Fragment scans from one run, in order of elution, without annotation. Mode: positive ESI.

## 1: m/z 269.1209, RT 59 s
267.1558|999 / 267.1206|265 / 249.1523|397 / 239.8838|137 / 196.0936|123 / 194.0772|149 / 185.0160|118 / 157.0666|125 / 156.9919|125 / 119.0709|128 / 118.9581|120 / 112.9712|125 / 107.0463|236 / 97.9704|123

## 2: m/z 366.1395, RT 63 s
349.2092|403 / 287.0988|333 / 233.0732|430 / 223.0917|424 / 221.0770|317 / 213.0557|301 / 211.0634|339 / 211.0057|355 / 207.1012|596 / 202.0811|295 / 200.0341|295 / 197.1812|306 / 196.9517|306 / 183.0967|999

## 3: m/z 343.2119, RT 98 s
271.0581|42 / 229.1105|40 / 229.0818|52 / 223.0933|56 / 184.1010|104 / 183.0993|999 / 181.0813|84 / 181.0498|37 / 164.0789|82 / 163.0771|121 / 152.1240|37 / 137.0578|36 / 105.0328|131 / 68.9096|40

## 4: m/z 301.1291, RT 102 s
284.1978|130 / 222.1066|108 / 222.0799|116 / 221.0912|106 / 187.0362|122 / 184.1035|292 / 183.0990|999 / 143.1156|104 / 137.0586|236 / 136.8507|114 / 123.0416|116 / 122.0389|122 / 59.0901|118 / 51.9862|102

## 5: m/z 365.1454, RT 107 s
245.0577|999 / 243.0989|481 / 223.0592|433 / 207.0600|660 / 205.0457|452 / 203.0380|518 / 186.8787|481 / 183.1046|500 / 182.0606|613 / 181.1602|547 / 181.0999|518 / 181.0585|490 / 151.0690|433 / 146.9257|452

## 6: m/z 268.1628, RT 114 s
249.1527|999 / 227.0584|645 / 221.9293|379 / 190.9622|419 / 189.8317|371 / 177.1625|379 / 174.0504|459 / 167.0726|419 / 160.0790|371 / 149.0570|371 / 148.0947|548 / 132.0734|419 / 119.0883|419 / 53.9896|371

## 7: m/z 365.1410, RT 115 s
365.1376|999 / 269.1043|78 / 209.0775|105 / 205.1312|78 / 199.0424|91 / 192.9596|87 / 183.0965|181 / 181.0662|100 / 159.1193|80 / 149.0618|83 / 144.1120|81 / 109.0326|103 / 108.0630|84 / 105.0334|80

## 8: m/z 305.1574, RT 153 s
305.1556|345 / 240.0499|90 / 199.0638|131 / 199.0282|90 / 197.0546|125 / 181.0603|294 / 154.0709|117 / 153.0715|174 / 152.0668|184 / 138.0652|142 / 137.0591|999 / 123.0434|165 / 122.0353|532 / 94.0397|277

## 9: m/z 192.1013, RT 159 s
192.1037|999 / 181.0741|134 / 174.0888|149 / 164.0764|121 / 161.0061|117 / 151.0958|119 / 150.1294|115 / 150.0938|413 / 141.0536|124 / 137.0253|147 / 134.0606|245 / 118.0704|119 / 108.0836|195 / 78.9613|132

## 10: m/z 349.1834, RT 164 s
349.1819|999 / 186.1074|144 / 186.0833|245 / 185.0823|639 / 170.0585|226 / 155.0637|115 / 154.0623|943 / 153.0544|986 / 141.0559|149 / 139.0386|250 / 127.0386|168 / 125.0605|493 / 111.0432|159 / 110.0389|155

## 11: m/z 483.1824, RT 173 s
483.1843|999 / 481.2586|612 / 297.1643|165 / 283.1515|218 / 282.1566|155 / 281.1311|280 / 267.0934|189 / 222.0681|235 / 221.0578|208 / 198.0900|196 / 181.0449|157 / 153.0722|191 / 141.0700|155 / 137.0572|360

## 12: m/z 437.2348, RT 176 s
437.2353|999 / 367.1553|53 / 299.1225|45 / 235.0770|45 / 225.0804|46 / 181.0482|130 / 169.0963|45 / 167.0664|72 / 161.0921|46 / 159.0785|46 / 145.0755|53 / 133.0524|50 / 132.0550|61 / 123.0454|54

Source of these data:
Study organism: Homo sapiens
Acquired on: maXis
Study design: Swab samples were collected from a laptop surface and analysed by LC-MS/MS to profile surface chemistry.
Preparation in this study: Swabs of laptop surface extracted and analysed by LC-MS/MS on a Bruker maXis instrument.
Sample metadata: material: laptop surface swab; setting: laptop surface
Project: laptop v3
